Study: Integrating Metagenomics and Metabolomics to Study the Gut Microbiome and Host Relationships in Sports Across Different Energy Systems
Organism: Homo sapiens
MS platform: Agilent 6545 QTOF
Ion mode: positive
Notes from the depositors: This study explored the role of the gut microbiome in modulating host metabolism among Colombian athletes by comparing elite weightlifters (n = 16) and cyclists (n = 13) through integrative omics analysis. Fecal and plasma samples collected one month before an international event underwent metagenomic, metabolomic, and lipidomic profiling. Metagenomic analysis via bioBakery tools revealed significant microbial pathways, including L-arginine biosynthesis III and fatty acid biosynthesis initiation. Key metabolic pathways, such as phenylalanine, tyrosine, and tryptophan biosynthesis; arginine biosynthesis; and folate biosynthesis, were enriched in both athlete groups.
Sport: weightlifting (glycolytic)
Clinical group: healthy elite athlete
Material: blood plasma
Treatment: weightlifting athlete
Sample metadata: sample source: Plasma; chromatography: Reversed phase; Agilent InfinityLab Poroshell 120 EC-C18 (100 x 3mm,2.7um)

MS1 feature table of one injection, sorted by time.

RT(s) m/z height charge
1021 694.547 2.6e3 -
1021 733.611 2.5e3 -
1021 695.502 2.4e3 -
1021 545.416 2.0e3 -
1021 754.572 1.7e3 -
1022 431.353 4.8e3 -
1022 228.269 3.4e3 -
1022 163.112 2.9e3 -
1022 886.523 2.7e3 1
1022 734.612 2.7e3 -
1022 910.016 2.7e3 2
1022 894.668 2.4e3 -
1022 801.621 2.2e3 -
1022 177.112 1.9e3 -
1022 506.432 1.9e3 -
1023 177.055 6.5e3 -
1023 327.382 3.5e3 -
1023 773.650 3.5e3 -
1023 543.402 1.8e3 -
1023 825.617 1.7e3 -
1023 844.620 1.7e3 -
1024 613.183 8.5e3 -
1024 862.628 6.3e3 1
1024 549.410 4.9e3 -
1024 338.378 4.2e3 -
1024 107.049 3.9e3 -
1024 429.373 3.5e3 -
1024 541.368 3.3e3 -
1024 547.404 2.8e3 -
1024 121.072 2.2e3 -
1024 850.606 1.8e3 -
1024 876.800 1.8e3 -
1025 391.358 8.4e3 -
1025 612.518 8.1e3 -
1025 577.127 3.0e3 -
1025 421.369 3.0e3 -
1026 906.849 3.3e3 -
1026 578.127 1.9e3 -
1027 631.165 1.0e4 1
1027 300.175 9.8e3 -
1027 1064.671 8.6e3 1
1027 242.104 8.0e3 -
1027 253.097 6.9e3 -
1027 605.237 6.9e3 1
1027 285.122 6.6e3 -
1027 271.144 6.5e3 -
1027 667.187 6.2e3 1
1027 256.119 6.1e3 -
1027 1094.718 5.2e3 -
1027 619.195 5.0e3 1
1027 225.102 4.8e3 -
1027 623.228 4.8e3 -
1027 213.103 4.5e3 -
1027 599.251 4.2e3 -
1027 645.256 4.1e3 -
1027 1090.686 3.9e3 -
1027 221.085 3.7e3 -
1027 614.182 3.5e3 -
1027 257.128 3.4e3 -
1028 297.243 7.1e3 -
1028 227.118 4.6e3 -
1028 277.217 3.4e3 -
1028 637.159 3.2e3 -
1028 642.154 3.0e3 -
1028 478.197 2.9e3 -
1028 240.125 2.5e3 -
1029 385.348 2.5e3 -
1029 719.539 2.2e3 -
1029 907.854 2.0e3 -
1029 462.416 6.7e3 -
1029 445.389 6.5e3 -
1029 467.374 3.9e3 -
1029 123.117 3.1e3 -
1029 149.059 2.7e3 -
1029 1080.805 2.5e3 -
1029 598.510 2.2e3 -
1029 295.228 2.0e3 -
1030 824.558 9.9e3 1
1030 882.492 9.6e3 -
1030 789.562 8.0e3 -
1030 711.541 7.7e3 1
1030 751.570 6.0e3 -
1030 535.473 5.9e3 -
1030 814.572 5.5e3 -
1030 826.540 5.5e3 -
1030 752.523 5.1e3 -
1030 764.595 4.9e3 -
1030 818.512 3.8e3 -
1030 401.363 3.8e3 -
1030 860.615 3.5e3 -
1030 726.564 3.4e3 -
1030 636.452 3.1e3 -
1030 859.604 3.0e3 -
1030 824.603 2.8e3 -
1030 902.463 2.8e3 -
1030 135.117 2.8e3 -
1030 840.592 2.6e3 -
1030 402.359 2.5e3 -
1030 844.525 2.5e3 -
1030 543.402 2.5e3 -
